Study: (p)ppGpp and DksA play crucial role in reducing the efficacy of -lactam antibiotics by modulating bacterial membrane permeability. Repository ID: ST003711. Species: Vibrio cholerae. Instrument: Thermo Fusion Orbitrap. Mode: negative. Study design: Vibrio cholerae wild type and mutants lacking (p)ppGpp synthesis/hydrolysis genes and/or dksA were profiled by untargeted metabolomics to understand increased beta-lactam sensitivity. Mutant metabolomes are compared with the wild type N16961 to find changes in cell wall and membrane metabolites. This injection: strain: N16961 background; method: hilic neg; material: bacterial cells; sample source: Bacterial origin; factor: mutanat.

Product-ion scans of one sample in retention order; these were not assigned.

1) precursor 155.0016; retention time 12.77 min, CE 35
59.0135, 999

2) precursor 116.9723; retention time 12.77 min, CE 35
59.0134, 999
99.9250, 483
90.2470, 434
106.4868, 431
103.0095, 416
88.2915, 399
59.8654, 397

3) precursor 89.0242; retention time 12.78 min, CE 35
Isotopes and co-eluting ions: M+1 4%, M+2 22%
89.0238, 999
75.0670, 488
64.7030, 472
68.1301, 467
72.7566, 460
82.5070, 425

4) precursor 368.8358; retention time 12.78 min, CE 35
132.9458, 999
149.9836, 774
181.8801, 727
149.9898, 726
150.0023, 648

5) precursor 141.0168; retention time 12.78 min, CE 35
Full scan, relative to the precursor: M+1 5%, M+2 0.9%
59.0135, 999

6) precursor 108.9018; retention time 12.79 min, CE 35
73.9549, 999
52.2124, 897

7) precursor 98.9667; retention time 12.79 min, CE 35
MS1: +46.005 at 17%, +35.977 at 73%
60.9926, 999
59.0135, 540
85.2601, 272
56.0951, 269
83.8572, 250
91.0034, 243
60.3887, 238
50.4345, 233
91.1958, 230
87.4610, 226
81.1887, 219
77.6930, 218
82.2997, 213
92.5239, 212

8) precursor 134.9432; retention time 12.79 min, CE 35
59.0133, 999
127.9011, 779
84.9364, 625
127.0435, 607
122.9319, 599

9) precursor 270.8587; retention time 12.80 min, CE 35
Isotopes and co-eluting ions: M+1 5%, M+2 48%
59.0133, 999
98.8577, 783
256.9191, 782
234.2841, 779
78.9409, 653

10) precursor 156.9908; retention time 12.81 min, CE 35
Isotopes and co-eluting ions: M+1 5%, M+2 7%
59.0135, 999

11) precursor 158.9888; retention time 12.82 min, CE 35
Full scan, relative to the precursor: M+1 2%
59.0135, 999
61.0177, 44

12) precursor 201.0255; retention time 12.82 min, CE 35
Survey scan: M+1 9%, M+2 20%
59.0135, 999
159.0580, 125
112.8618, 105
73.8900, 99

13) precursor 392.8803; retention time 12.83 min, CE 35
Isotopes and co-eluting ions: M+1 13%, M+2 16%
59.0135, 999
156.9902, 240
72.0358, 169
156.0974, 163
55.0094, 158
54.0680, 145
192.2185, 144
92.0045, 137
109.8867, 135

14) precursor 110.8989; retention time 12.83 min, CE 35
73.0159, 999
66.8828, 943
57.0273, 846

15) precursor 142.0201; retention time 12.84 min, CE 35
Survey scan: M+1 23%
59.0135, 999
60.0167, 244
116.9018, 68
97.9956, 59
126.9701, 59
121.8816, 58

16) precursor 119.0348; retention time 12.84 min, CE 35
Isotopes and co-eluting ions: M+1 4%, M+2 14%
59.0135, 999

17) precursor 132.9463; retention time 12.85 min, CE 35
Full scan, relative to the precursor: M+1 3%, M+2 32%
59.0134, 999
76.8994, 175
84.3244, 169
126.4216, 152
118.4609, 150
114.0702, 143
74.1694, 141
78.3775, 139
88.6787, 136

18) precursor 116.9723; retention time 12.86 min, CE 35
59.0134, 999
73.0289, 476
86.0566, 415
65.9274, 404

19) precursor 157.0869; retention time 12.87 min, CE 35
59.0135, 999

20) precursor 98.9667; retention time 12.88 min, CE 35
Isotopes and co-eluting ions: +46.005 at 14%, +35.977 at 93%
60.9928, 999
59.0134, 437
80.6650, 225
50.7780, 207
95.9579, 207
77.4426, 190
81.3074, 190
57.7705, 189

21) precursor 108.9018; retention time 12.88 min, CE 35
60.4711, 999
55.3136, 893
78.5588, 859
67.2886, 803
50.1898, 788
55.9326, 770
97.8457, 723

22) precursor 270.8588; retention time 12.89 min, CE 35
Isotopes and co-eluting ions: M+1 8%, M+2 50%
59.0134, 999
76.0032, 939
226.0848, 914
240.2286, 883
260.7998, 876

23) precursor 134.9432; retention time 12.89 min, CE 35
59.0134, 999
82.0782, 628
96.9405, 578
121.8774, 539

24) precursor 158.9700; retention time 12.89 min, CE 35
59.0135, 999
61.0176, 43

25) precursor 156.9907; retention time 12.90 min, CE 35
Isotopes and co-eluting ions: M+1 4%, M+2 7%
59.0135, 999

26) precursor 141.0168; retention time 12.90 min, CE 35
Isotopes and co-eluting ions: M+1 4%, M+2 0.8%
59.0135, 999

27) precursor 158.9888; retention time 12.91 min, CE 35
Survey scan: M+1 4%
59.0135, 999
61.0176, 48

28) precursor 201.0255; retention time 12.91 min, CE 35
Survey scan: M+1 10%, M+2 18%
59.0135, 999
120.8547, 124
60.9706, 115
50.9694, 106
51.9628, 103

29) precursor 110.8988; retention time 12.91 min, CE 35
61.0591, 999
61.0861, 963
60.8853, 894

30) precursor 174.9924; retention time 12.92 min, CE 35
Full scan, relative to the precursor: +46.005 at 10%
59.0134, 999
99.7974, 215
153.5374, 211
70.9699, 207
52.4169, 206
97.5926, 200
53.4270, 186
51.5772, 185
53.8092, 181
56.3630, 178
60.2995, 178
55.9059, 177
52.7784, 169

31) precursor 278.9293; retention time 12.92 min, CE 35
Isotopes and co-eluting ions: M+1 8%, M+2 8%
59.0135, 999
141.0165, 245
265.3306, 200
77.0434, 199
86.8888, 181
112.0631, 180
120.0970, 177

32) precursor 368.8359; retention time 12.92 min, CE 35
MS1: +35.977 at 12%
132.9463, 999
149.9969, 914
93.0017, 798
59.0134, 789
149.9843, 756
73.0673, 667

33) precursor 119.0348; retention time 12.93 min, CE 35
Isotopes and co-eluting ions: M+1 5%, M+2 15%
59.0135, 999

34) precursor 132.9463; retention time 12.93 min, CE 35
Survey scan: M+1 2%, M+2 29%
59.0135, 999
111.7650, 158
102.7266, 154
84.5426, 153
69.7121, 147
51.5321, 146
83.0534, 141

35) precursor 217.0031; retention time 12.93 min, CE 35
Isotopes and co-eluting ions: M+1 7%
59.0135, 999
174.9920, 262
99.8537, 56
106.9817, 51

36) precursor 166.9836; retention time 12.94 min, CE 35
148.9726, 999
166.9832, 968
120.9412, 490
138.9520, 479
101.0153, 357
72.0099, 336
160.0724, 282
59.0312, 261

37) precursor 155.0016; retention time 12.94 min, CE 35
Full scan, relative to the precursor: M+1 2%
59.0135, 999

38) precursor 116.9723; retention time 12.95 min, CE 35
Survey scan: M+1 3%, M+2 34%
59.0134, 999
99.9252, 878
73.0291, 780
106.0817, 626
55.9781, 599
57.9187, 595

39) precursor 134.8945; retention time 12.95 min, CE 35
59.0135, 999
134.8940, 941
101.0864, 405
61.0418, 351

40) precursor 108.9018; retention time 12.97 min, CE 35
80.3852, 999
56.6888, 878
51.4046, 872
83.6209, 854
103.5333, 848
